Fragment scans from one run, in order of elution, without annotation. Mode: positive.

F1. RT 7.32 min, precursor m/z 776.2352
strong (>30%): 299.0510 355.0615 356.0640 359.0202
medium (5-30%): 149.0228 167.0365 184.0542 223.0462 225.0277 281.0397 284.9977 297.0686 301.0476 341.0119 357.0583 360.0213 361.0204 371.0917 372.0953 429.0819 430.0805 773.6254

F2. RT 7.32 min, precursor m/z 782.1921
strong (>30%): 782.1903
medium (5-30%): 124.0607 184.0513 223.0427 355.0612 356.0608 357.0607 358.0571 551.3232 722.6270 723.6342 780.6356
weak (<5%): 225.0421 299.0468 300.0511 301.0505 432.0877 779.6091

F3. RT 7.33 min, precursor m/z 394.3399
strong (>30%): 394.3429
medium (5-30%): 134.0721 145.0792 323.2458
weak (<5%): 81.0386 235.1179

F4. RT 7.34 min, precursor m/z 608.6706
strong (>30%): 608.6704
medium (5-30%): 296.3201 297.3236 352.3853 353.3898 590.6597
weak (<5%): 282.3018 300.3149 324.3524 338.3688 356.3831 591.6635 592.6629 606.6882

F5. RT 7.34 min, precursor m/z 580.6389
strong (>30%): 580.6375
medium (5-30%): 296.3207 324.3527 352.3853 562.6310 578.6612
weak (<5%): 268.2862 269.2894 272.2829 282.3042 284.8025 297.3245 298.3253 300.3122 310.3341 325.3572 328.3517 353.3919 558.0136 563.6306 564.6311 577.2876

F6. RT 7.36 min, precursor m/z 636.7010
strong (>30%): 636.7021
medium (5-30%): 324.3511 325.3552 352.3872 618.7056 634.1425
weak (<5%): 328.3461 619.6893 634.4699 634.7050 635.1486

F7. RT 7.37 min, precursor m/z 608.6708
strong (>30%): 608.6700
medium (5-30%): 296.3200 297.3242 352.3856 353.3885 590.6601
weak (<5%): 300.3145 324.3526 338.3686 354.3913 356.3794 591.6628 592.6631

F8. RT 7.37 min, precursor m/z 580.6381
strong (>30%): 580.6379
medium (5-30%): 268.2875 296.3212 324.3524 352.3855 562.6254 578.6595
weak (<5%): 272.2829 282.2687 282.3067 297.3218 300.3165 310.3399 325.3566 326.3647 328.3494 329.3483 353.3864 563.6334 564.5654 564.6357 577.3792

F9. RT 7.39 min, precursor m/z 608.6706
strong (>30%): 608.6703
medium (5-30%): 296.3205 297.3233 352.3856 353.3887 590.6589
weak (<5%): 282.3058 300.3152 301.3209 324.3551 338.3677 354.3929 356.3829 357.3810 591.6636

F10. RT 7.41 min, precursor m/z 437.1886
strong (>30%): 437.1885
medium (5-30%): 100.0833 267.1040 435.2685

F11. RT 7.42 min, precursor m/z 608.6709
strong (>30%): 608.6705
medium (5-30%): 296.3198 297.3236 352.3859 353.3893 590.6582
weak (<5%): 282.3035 298.3282 300.3141 324.3538 338.3696 356.3795 591.6642

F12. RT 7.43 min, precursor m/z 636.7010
strong (>30%): 636.7029
medium (5-30%): 324.3547 352.3865 618.6860
weak (<5%): 95.0560 283.2513 325.3555 353.3899 563.3661 619.6888 633.4616 634.1564 634.6984 635.1248 635.1563

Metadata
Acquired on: impact HD
Run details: run type: blank
Data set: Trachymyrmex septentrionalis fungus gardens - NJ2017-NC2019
